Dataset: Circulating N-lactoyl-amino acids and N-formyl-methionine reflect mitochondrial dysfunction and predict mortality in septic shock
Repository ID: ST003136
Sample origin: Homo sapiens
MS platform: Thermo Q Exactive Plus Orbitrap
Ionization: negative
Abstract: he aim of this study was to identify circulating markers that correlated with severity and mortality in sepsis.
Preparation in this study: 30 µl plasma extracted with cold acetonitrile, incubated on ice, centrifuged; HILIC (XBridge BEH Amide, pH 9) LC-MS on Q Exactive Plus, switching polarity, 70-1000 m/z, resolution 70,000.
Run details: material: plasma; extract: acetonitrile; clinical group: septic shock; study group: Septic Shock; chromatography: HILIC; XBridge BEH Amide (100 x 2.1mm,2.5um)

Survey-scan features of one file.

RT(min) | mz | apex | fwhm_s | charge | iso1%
6.57 | 236.078 | 1.2e5 | 9 | - | -
6.57 | 236.988 | 1.2e5 | 6 | - | -
6.57 | 303.084 | 1.0e5 | 4 | - | -
6.57 | 240.007 | 9.2e4 | 6 | - | -
6.57 | 96.965 | 9.2e4 | 6 | - | -
6.57 | 424.880 | 8.5e4 | 6 | - | -
6.57 | 382.869 | 7.8e4 | 6 | - | -
6.57 | 103.004 | 7.1e4 | 18 | - | -
6.57 | 306.910 | 6.9e4 | 7 | - | -
6.57 | 276.847 | 6.3e4 | 6 | - | -
6.57 | 200.987 | 6.1e4 | 7 | - | -
6.57 | 298.922 | 5.8e4 | 7 | - | -
6.57 | 224.906 | 4.6e4 | 7 | - | -
6.57 | 358.851 | 4.2e4 | 6 | - | -
6.57 | 506.882 | 4.0e4 | 6 | - | -
6.57 | 272.884 | 3.9e4 | 10 | - | -
6.57 | 476.966 | 3.7e4 | 7 | - | -
6.57 | 346.902 | 2.9e4 | 7 | - | -
6.57 | 210.972 | 2.9e4 | 7 | - | -
6.59 | 116.929 | 7.0e5 | 19 | - | -
6.59 | 194.906 | 5.1e5 | 4 | - | -
6.59 | 172.958 | 3.8e5 | 4 | - | -
6.59 | 322.941 | 1.5e5 | 7 | - | -
6.59 | 195.906 | 8.1e4 | 9 | - | -
6.59 | 404.944 | 7.1e4 | 7 | - | -
6.59 | 126.020 | 4.0e4 | 15 | - | -
6.59 | 165.019 | 3.2e4 | 15 | - | -
6.59 | 338.915 | 2.8e4 | 6 | - | -
6.61 | 195.051 | 6.5e5 | 4 | - | -
6.61 | 155.046 | 2.9e5 | 4 | - | -
6.61 | 91.030 | 1.8e5 | 15 | - | -
6.61 | 166.984 | 1.1e5 | 5 | - | -
6.61 | 147.041 | 8.8e4 | 6 | - | -
6.63 | 175.025 | 1.5e5 | 5 | - | -
6.63 | 114.055 | 1.2e5 | 4 | - | -
6.63 | 90.010 | 6.8e4 | 18 | - | -
6.63 | 106.059 | 4.6e4 | 18 | - | -
6.65 | 405.028 | 2.7e5 | 6 | - | -
6.65 | 391.009 | 2.4e5 | 7 | - | -
6.67 | 157.098 | 4.9e5 | 8 | - | -
6.67 | 103.040 | 4.0e5 | 28 | - | -
6.67 | 102.020 | 2.3e5 | 8 | - | -
6.67 | 203.068 | 1.8e5 | 8 | - | -
6.67 | 87.031 | 1.3e5 | 7 | - | -
6.69 | 233.078 | 7.6e5 | 10 | - | -
6.69 | 203.104 | 7.2e5 | 6 | - | -
6.69 | 114.056 | 5.7e5 | 6 | - | -
6.69 | 935.194 | 4.2e5 | 6 | - | -
6.69 | 625.114 | 4.2e5 | 5 | - | -
6.69 | 86.025 | 4.1e5 | 6 | - | -
6.69 | 291.924 | 3.5e5 | 9 | - | -
6.69 | 132.030 | 3.3e5 | 32 | - | -
6.69 | 87.032 | 2.5e5 | 7 | - | -
6.69 | 88.039 | 2.3e5 | 8 | - | -
6.69 | 101.048 | 2.0e5 | 6 | - | -
6.69 | 116.035 | 1.7e5 | 10 | - | -
6.69 | 171.077 | 1.6e5 | 9 | - | -
6.69 | 116.072 | 1.4e5 | 12 | - | -
6.69 | 173.093 | 1.4e5 | 7 | - | -
6.69 | 124.040 | 1.3e5 | 523 | - | -
6.69 | 100.040 | 1.2e5 | 9 | - | -
6.71 | 292.101 | 6.0e5 | 7 | - | -
6.71 | 681.050 | 5.1e5 | 7 | - | -
6.71 | 82.259 | 3.7e5 | 6 | - | -
6.71 | 77.298 | 3.6e5 | 7 | - | -
6.71 | 244.001 | 3.1e5 | 6 | - | -
6.71 | 168.007 | 3.0e5 | 6 | - | -
6.71 | 366.986 | 2.8e5 | 9 | - | -
6.71 | 174.041 | 2.8e5 | 7 | - | -
6.71 | 201.088 | 2.6e5 | 7 | - | -
6.71 | 347.004 | 2.5e5 | 25 | - | -
6.71 | 328.829 | 2.4e5 | 6 | - | -
6.71 | 215.010 | 1.9e5 | 49 | - | -
6.71 | 123.545 | 1.8e5 | 12 | - | -
6.71 | 99.009 | 1.1e5 | 15 | - | -
6.73 | 369.060 | 4.6e5 | 8 | - | -
6.73 | 505.040 | 4.5e5 | 5 | - | -
6.73 | 284.032 | 2.7e5 | 5 | - | -
6.73 | 337.021 | 2.6e5 | 7 | - | -
6.73 | 185.093 | 1.3e5 | 7 | - | -
6.73 | 238.093 | 1.2e5 | 10 | - | -
6.73 | 173.057 | 1.1e5 | 8 | - | -
6.73 | 426.998 | 1.1e5 | 8 | - | -
6.75 | 169.977 | 3.0e5 | 7 | - | -
6.75 | 86.025 | 2.3e5 | 11 | - | -
6.77 | 112.937 | 1.4e5 | 5 | - | -
6.77 | 973.139 | 1.3e5 | 8 | - | -
6.77 | 72.993 | 8.6e4 | 469 | - | -
6.77 | 150.056 | 8.5e4 | 181 | - | -
6.78 | 83.025 | 6.5e5 | 12 | - | -
6.78 | 106.041 | 6.3e4 | 251 | - | -
6.80 | 92.035 | 7.7e5 | 508 | - | -
6.80 | 73.030 | 6.0e5 | 6 | - | -
6.80 | 205.035 | 5.8e5 | 15 | 1 | 9
6.80 | 391.009 | 2.2e5 | 6 | - | -
6.80 | 237.007 | 1.2e5 | 9 | - | -
6.80 | 129.056 | 1.1e5 | 516 | - | -
6.80 | 90.019 | 8.1e4 | 522 | - | -
6.80 | 957.175 | 6.7e4 | 6 | - | -
6.80 | 102.064 | 5.1e4 | 323 | - | -
6.80 | 175.025 | 4.4e4 | 15 | - | -
6.82 | 307.078 | 2.1e5 | 8 | - | -
6.82 | 272.072 | 1.9e5 | 8 | - | -
6.82 | 72.009 | 1.5e5 | 202 | - | -
6.82 | 235.046 | 1.3e5 | 8 | - | -
6.82 | 126.017 | 8.7e4 | 218 | - | -
6.82 | 127.001 | 8.3e4 | 56 | - | -
6.82 | 136.052 | 7.7e4 | 170 | - | -
6.82 | 145.014 | 6.5e4 | 24 | - | -
6.82 | 250.987 | 5.3e4 | 8 | - | -
6.82 | 162.049 | 4.9e4 | 94 | - | -
6.82 | 219.015 | 4.8e4 | 6 | - | -
6.82 | 98.956 | 4.0e4 | 18 | - | -
6.82 | 411.032 | 3.4e4 | 10 | - | -
6.84 | 83.025 | 7.1e5 | 181 | - | -
6.84 | 119.035 | 3.6e5 | 34 | - | -
6.84 | 122.025 | 1.7e5 | 45 | - | -
6.84 | 305.063 | 1.7e5 | 6 | - | -
6.84 | 665.086 | 1.3e5 | 12 | 1 | 37
6.84 | 209.030 | 9.4e4 | 20 | - | -
6.84 | 703.032 | 7.8e4 | 11 | - | -
6.84 | 141.011 | 6.2e4 | 6 | - | -
6.84 | 199.171 | 5.7e4 | 261 | - | -
6.84 | 315.070 | 4.9e4 | 6 | - | -
6.84 | 217.016 | 4.3e4 | 8 | - | -
6.84 | 181.045 | 4.2e4 | 7 | - | -
6.84 | 166.994 | 2.7e4 | 67 | - | -
6.86 | 96.970 | 5.3e5 | 8 | - | -
6.86 | 449.153 | 5.1e5 | 6 | 1 | 21
6.86 | 129.019 | 4.1e5 | 19 | - | -
6.86 | 294.994 | 3.0e5 | 10 | - | -
6.86 | 433.015 | 2.5e5 | 19 | 1 | 13
6.86 | 627.138 | 1.3e5 | 10 | - | -
6.86 | 401.070 | 1.3e5 | 8 | - | -
6.86 | 118.041 | 9.6e4 | 269 | - | -
6.86 | 293.998 | 9.0e4 | 8 | - | -
6.86 | 227.087 | 8.7e4 | 63 | - | -
6.86 | 649.121 | 7.7e4 | 11 | - | -
6.86 | 515.018 | 7.3e4 | 16 | - | -
6.86 | 709.051 | 7.2e4 | 10 | - | -
6.86 | 293.045 | 6.7e4 | 11 | - | -
6.86 | 118.942 | 5.9e4 | 57 | - | -
6.86 | 158.994 | 5.4e4 | 8 | - | -
6.86 | 98.949 | 4.8e4 | 20 | - | -
6.86 | 134.036 | 4.4e4 | 19 | - | -
6.86 | 671.103 | 3.9e4 | 14 | - | -
6.86 | 137.996 | 3.8e4 | 66 | - | -
6.86 | 537.010 | 3.4e4 | 37 | - | -
6.86 | 530.032 | 3.3e4 | 6 | - | -
6.88 | 335.048 | 6.0e5 | 21 | 1 | 9
6.88 | 87.009 | 4.6e5 | 16 | - | -
6.88 | 687.068 | 1.2e5 | 8 | - | -
6.88 | 351.022 | 9.9e4 | 20 | - | -
6.88 | 224.073 | 8.2e4 | 5 | - | -
6.88 | 280.043 | 6.3e4 | 9 | - | -
6.88 | 117.056 | 5.9e4 | 511 | - | -
6.88 | 407.090 | 4.9e4 | 6 | - | -
6.88 | 358.033 | 4.3e4 | 16 | - | -
6.88 | 219.051 | 3.5e4 | 15 | - | -
6.88 | 240.007 | 3.1e4 | 12 | - | -
6.90 | 146.046 | 9.2e4 | 29 | - | -
6.90 | 261.073 | 8.6e4 | 11 | - | -
6.90 | 448.990 | 8.0e4 | 18 | - | -
6.90 | 731.033 | 5.2e4 | 14 | - | -
6.90 | 142.051 | 4.4e4 | 385 | - | -
6.90 | 244.113 | 4.2e4 | 19 | - | -
6.90 | 236.024 | 4.2e4 | 13 | - | -
6.90 | 130.051 | 3.7e4 | 521 | - | -
6.90 | 159.030 | 3.5e4 | 378 | - | -
6.90 | 747.006 | 3.1e4 | 11 | - | -
6.90 | 693.085 | 3.0e4 | 11 | - | -
6.90 | 163.025 | 2.9e4 | 188 | - | -
6.90 | 530.992 | 2.7e4 | 34 | - | -
6.92 | 137.036 | 8.7e4 | 47 | - | -
6.92 | 190.935 | 6.3e4 | 8 | - | -
6.92 | 158.989 | 5.6e4 | 95 | - | -
6.92 | 191.006 | 5.3e4 | 6 | - | -
6.92 | 335.158 | 5.0e4 | 6 | - | -
6.92 | 248.023 | 4.6e4 | 12 | - | -
6.92 | 106.059 | 4.3e4 | 491 | - | -
6.92 | 236.988 | 4.3e4 | 14 | - | -
6.92 | 482.102 | 4.1e4 | 6 | - | -
6.92 | 247.057 | 4.1e4 | 9 | - | -
6.92 | 196.976 | 3.9e4 | 6 | - | -
6.92 | 227.202 | 2.9e4 | 16 | - | -
6.94 | 147.030 | 4.7e5 | 25 | 1 | 5
6.94 | 85.005 | 4.3e5 | 193 | - | -
6.94 | 101.025 | 4.3e5 | 148 | 1 | 5
6.94 | 342.000 | 3.9e5 | 16 | - | -
6.94 | 117.016 | 1.0e5 | 26 | - | -
6.94 | 141.023 | 6.7e4 | 44 | - | -
6.94 | 126.031 | 4.7e4 | 471 | - | -
6.94 | 80.012 | 4.7e4 | 49 | - | -
6.96 | 296.038 | 7.8e5 | 14 | 1 | 7
6.96 | 155.002 | 7.3e5 | 21 | - | -
6.96 | 357.030 | 2.9e5 | 37 | - | -
6.96 | 91.030 | 2.0e5 | 83 | - | -
6.96 | 439.033 | 1.4e5 | 37 | 1 | 13
6.96 | 293.136 | 1.1e5 | 11 | - | -
6.96 | 134.018 | 1.0e5 | 24 | - | -
6.96 | 283.265 | 7.1e4 | 214 | - | -
6.96 | 299.156 | 5.7e4 | 8 | - | -
6.96 | 458.091 | 4.8e4 | 6 | - | -
6.96 | 213.002 | 3.8e4 | 79 | - | -
6.96 | 127.051 | 2.9e4 | 126 | - | -
6.99 | 112.040 | 1.2e5 | 46 | - | -
6.99 | 135.027 | 1.1e5 | 29 | - | -
6.99 | 373.003 | 1.0e5 | 34 | - | -
6.99 | 455.007 | 8.8e4 | 65 | - | -
6.99 | 521.036 | 6.3e4 | 20 | - | -
6.99 | 152.047 | 4.5e4 | 53 | - | -
6.99 | 144.976 | 4.5e4 | 122 | - | -
6.99 | 190.018 | 4.3e4 | 13 | - | -
6.99 | 164.978 | 3.7e4 | 73 | - | -
7.01 | 253.033 | 6.7e4 | 13 | - | -
7.01 | 240.001 | 4.2e4 | 13 | - | -
7.01 | 103.022 | 3.3e4 | 39 | - | -
7.03 | 313.172 | 6.9e4 | 11 | - | -
7.03 | 149.046 | 3.9e4 | 96 | - | -
7.05 | 307.152 | 1.5e5 | 10 | 1 | 12
7.05 | 343.003 | 4.4e4 | 29 | - | -
7.05 | 74.007 | 3.0e4 | 16 | - | -
7.07 | 120.012 | 2.9e5 | 13 | - | -
7.07 | 151.985 | 6.4e4 | 14 | - | -
7.07 | 240.016 | 3.6e4 | 9 | - | -
7.09 | 260.999 | 1.7e5 | 22 | - | -
7.09 | 82.954 | 7.6e4 | 103 | - | -
7.09 | 103.004 | 4.9e4 | 105 | - | -
7.11 | 195.051 | 5.1e5 | 109 | - | -
7.11 | 135.030 | 3.8e5 | 117 | - | -
7.11 | 100.986 | 2.7e5 | 256 | - | -
7.11 | 155.046 | 2.3e5 | 95 | 1 | 9
7.11 | 119.976 | 9.9e4 | 13 | - | -
7.11 | 320.063 | 8.6e4 | 7 | - | -
7.11 | 122.976 | 7.2e4 | 16 | - | -
7.11 | 300.991 | 4.8e4 | 21 | - | -
7.11 | 141.012 | 4.8e4 | 14 | - | -
7.11 | 302.052 | 3.4e4 | 8 | - | -
7.14 | 165.041 | 1.6e5 | 138 | - | -
7.14 | 147.041 | 3.2e4 | 47 | - | -
7.16 | 200.945 | 4.9e4 | 74 | - | -
7.20 | 202.120 | 7.8e4 | 14 | - | -
7.20 | 722.709 | 4.5e4 | 12 | 2 | 74
7.20 | 155.066 | 4.5e4 | 54 | - | -
7.20 | 221.061 | 3.5e4 | 14 | - | -
7.25 | 145.062 | 1.5e5 | 90 | - | -
7.27 | 114.980 | 5.8e4 | 288 | - | -
7.29 | 131.046 | 4.8e4 | 83 | - | -
7.29 | 196.055 | 3.5e4 | 88 | - | -
7.29 | 84.951 | 2.7e4 | 83 | - | -
7.31 | 154.062 | 6.6e5 | 81 | - | -
7.33 | 149.055 | 3.2e4 | 114 | - | -
7.35 | 183.016 | 6.5e4 | 97 | - | -
7.35 | 141.013 | 4.3e4 | 40 | - | -
7.38 | 286.974 | 9.7e4 | 69 | - | -
7.38 | 215.033 | 8.2e4 | 90 | - | -
7.38 | 221.053 | 4.0e4 | 86 | - | -
7.40 | 328.985 | 1.3e5 | 71 | 1 | 9
7.40 | 345.016 | 1.0e5 | 69 | - | -
7.40 | 387.027 | 4.8e4 | 72 | - | -
7.40 | 112.015 | 2.7e4 | 45 | - | -
7.42 | 107.046 | 9.8e4 | 89 | - | -
7.42 | 344.959 | 6.2e4 | 68 | - | -
7.42 | 217.030 | 2.7e4 | 81 | - | -
7.44 | 182.032 | 3.3e5 | 109 | 1 | 6
7.44 | 263.013 | 1.6e5 | 72 | - | -
7.44 | 142.996 | 7.7e4 | 84 | - | -
7.44 | 352.946 | 4.0e4 | 60 | - | -
7.44 | 193.036 | 3.5e4 | 95 | - | -
7.44 | 426.962 | 3.4e4 | 59 | - | -
7.44 | 116.960 | 3.4e4 | 165 | - | -
7.44 | 360.990 | 3.2e4 | 72 | - | -
7.46 | 181.010 | 5.6e5 | 258 | 1 | 5
7.46 | 167.021 | 1.5e5 | 111 | - | -
7.46 | 146.966 | 1.0e5 | 70 | - | -
7.46 | 139.026 | 4.6e4 | 103 | - | -
7.46 | 101.981 | 2.7e4 | 62 | - | -
7.49 | 223.020 | 1.6e5 | 467 | - | -
7.49 | 305.023 | 1.1e5 | 431 | - | -
7.49 | 410.988 | 6.9e4 | 64 | - | -
7.49 | 368.977 | 5.7e4 | 68 | - | -
7.49 | 492.991 | 2.9e4 | 59 | - | -
7.51 | 302.948 | 5.3e4 | 67 | - | -
7.51 | 384.951 | 3.2e4 | 65 | - | -
7.57 | 201.136 | 1.6e5 | 13 | 1 | 11
7.60 | 204.971 | 1.6e5 | 74 | - | -
7.60 | 182.989 | 4.9e4 | 122 | - | -
7.66 | 246.981 | 2.8e5 | 81 | - | -
7.66 | 220.945 | 8.5e4 | 72 | - | -
7.66 | 180.952 | 2.9e4 | 135 | - | -
7.68 | 270.943 | 4.1e4 | 65 | - | -
7.71 | 262.955 | 1.1e5 | 166 | - | -
7.71 | 143.992 | 3.2e4 | 59 | - | -
7.73 | 450.980 | 2.9e4 | 50 | - | -
7.84 | 196.984 | 5.0e4 | 141 | - | -
7.86 | 282.958 | 1.9e5 | 58 | - | -
7.88 | 200.955 | 5.6e4 | 52 | - | -
7.88 | 278.987 | 3.2e4 | 123 | - | -
7.90 | 446.965 | 4.5e4 | 51 | - | -
7.93 | 364.961 | 1.0e5 | 51 | - | -
7.93 | 116.973 | 7.1e4 | 72 | - | -
7.93 | 380.935 | 5.5e4 | 51 | - | -
7.99 | 187.120 | 4.5e4 | 13 | - | -
8.06 | 213.086 | 1.0e5 | 32 | - | -
8.06 | 419.114 | 4.8e4 | 13 | - | -
8.06 | 397.048 | 3.6e4 | 10 | - | -
8.06 | 216.135 | 3.0e4 | 14 | - | -
8.08 | 136.033 | 5.9e5 | 22 | - | -
8.08 | 255.108 | 4.6e5 | 14 | 1 | 8
8.08 | 195.086 | 1.3e5 | 14 | - | -
8.08 | 293.064 | 1.1e5 | 16 | - | -
8.08 | 337.111 | 9.4e4 | 15 | - | -
8.08 | 375.067 | 6.3e4 | 15 | - | -
8.08 | 271.082 | 6.2e4 | 15 | - | -
8.08 | 156.078 | 3.9e4 | 11 | - | -
8.08 | 174.102 | 3.7e4 | 14 | - | -
8.08 | 153.031 | 2.9e4 | 292 | - | -
8.10 | 305.048 | 1.0e5 | 22 | - | -
8.10 | 277.090 | 1.0e5 | 14 | - | -
8.10 | 189.125 | 6.6e4 | 11 | - | -
8.10 | 369.198 | 5.1e4 | 10 | - | -
8.10 | 359.093 | 3.7e4 | 13 | - | -
8.10 | 171.075 | 3.3e4 | 20 | - | -
8.12 | 145.091 | 2.8e4 | 11 | - | -
8.14 | 104.036 | 3.2e4 | 102 | - | -
8.16 | 159.114 | 4.3e5 | 10 | 1 | 8
8.16 | 325.162 | 7.9e4 | 15 | - | -
8.16 | 341.192 | 6.6e4 | 10 | - | -
8.16 | 299.170 | 5.1e4 | 15 | - | -
8.16 | 331.182 | 4.1e4 | 13 | - | -
8.16 | 333.079 | 2.7e4 | 10 | - | -
8.18 | 319.064 | 3.9e5 | 16 | 1 | 10
8.18 | 185.091 | 1.2e5 | 18 | - | -
8.18 | 146.096 | 4.8e4 | 13 | - | -
8.18 | 267.094 | 4.6e4 | 15 | - | -
8.18 | 118.051 | 3.6e4 | 91 | - | -
8.18 | 203.057 | 2.8e4 | 22 | - | -
8.20 | 265.057 | 1.0e5 | 17 | - | -
8.20 | 313.186 | 8.5e4 | 14 | - | -
8.20 | 230.076 | 5.2e4 | 13 | - | -
8.20 | 347.061 | 3.8e4 | 17 | - | -
8.20 | 229.081 | 3.2e4 | 17 | - | -
8.20 | 309.105 | 2.9e4 | 14 | - | -
8.23 | 227.102 | 2.3e5 | 23 | 1 | 10
8.23 | 313.090 | 4.4e4 | 14 | - | -
8.25 | 247.167 | 4.0e4 | 10 | - | -
8.33 | 133.014 | 6.1e5 | 116 | - | -
8.42 | 161.093 | 3.1e4 | 25 | - | -
8.46 | 191.011 | 3.4e4 | 27 | - | -
8.53 | 118.952 | 4.5e4 | 224 | - | -
8.57 | 173.130 | 6.0e4 | 12 | - | -
8.59 | 411.043 | 4.0e4 | 223 | - | -
8.59 | 135.045 | 3.6e4 | 518 | - | -
8.74 | 205.035 | 7.1e4 | 100 | - | -
8.77 | 78.959 | 5.0e5 | 353 | - | -
8.85 | 157.087 | 4.1e4 | 506 | - | -
8.87 | 543.968 | 3.0e4 | 65 | - | -
8.90 | 191.011 | 7.7e4 | 29 | - | -
8.94 | 193.024 | 1.6e5 | 81 | - | -
8.96 | 103.040 | 3.4e5 | 6 | - | -
8.96 | 191.107 | 5.6e4 | 27 | - | -
8.98 | 190.036 | 1.8e5 | 82 | 1 | 10
8.98 | 91.030 | 1.8e5 | 43 | - | -
8.98 | 463.954 | 1.2e5 | 66 | - | -
8.98 | 191.029 | 7.8e4 | 78 | - | -
8.98 | 191.027 | 7.1e4 | 60 | - | -
8.98 | 190.934 | 5.0e4 | 30 | - | -
8.98 | 343.784 | 3.3e4 | 30 | - | -
9.00 | 342.000 | 7.1e5 | 53 | 1 | 11
9.00 | 273.891 | 5.3e4 | 58 | - | -
9.00 | 583.913 | 3.9e4 | 38 | - | -
9.03 | 465.991 | 4.9e4 | 58 | - | -
9.03 | 300.005 | 4.2e4 | 51 | - | -
9.05 | 425.999 | 1.5e5 | 66 | - | -
9.05 | 508.001 | 7.4e4 | 61 | - | -
9.05 | 209.030 | 3.7e4 | 73 | - | -
9.05 | 688.998 | 3.7e4 | 35 | - | -
9.07 | 710.979 | 3.2e4 | 43 | - | -
9.11 | 294.994 | 1.0e5 | 56 | - | -
9.11 | 343.979 | 7.4e4 | 44 | - | -
9.11 | 190.018 | 4.0e4 | 77 | - | -
9.11 | 248.024 | 3.3e4 | 57 | - | -
9.13 | 346.000 | 2.3e5 | 53 | - | -
9.13 | 190.931 | 3.7e4 | 10 | - | -
9.13 | 590.005 | 3.4e4 | 60 | - | -
9.13 | 293.998 | 3.3e4 | 48 | - | -
9.15 | 485.936 | 5.8e4 | 66 | - | -
9.18 | 88.988 | 1.3e5 | 116 | - | -
9.18 | 567.939 | 3.5e4 | 77 | - | -
9.20 | 461.965 | 5.1e4 | 65 | - | -
9.24 | 105.047 | 5.5e4 | 451 | - | -
9.24 | 191.032 | 3.1e4 | 49 | - | -
9.28 | 200.987 | 1.4e5 | 131 | - | -
9.28 | 191.012 | 7.1e4 | 35 | - | -
9.28 | 314.906 | 2.9e4 | 247 | - | -
9.37 | 191.012 | 7.9e4 | 46 | - | -
9.46 | 116.929 | 6.2e5 | 177 | - | -
9.55 | 118.918 | 3.5e4 | 180 | - | -
9.74 | 191.012 | 5.1e4 | 28 | - | -
9.76 | 298.932 | 9.6e4 | 276 | - | -
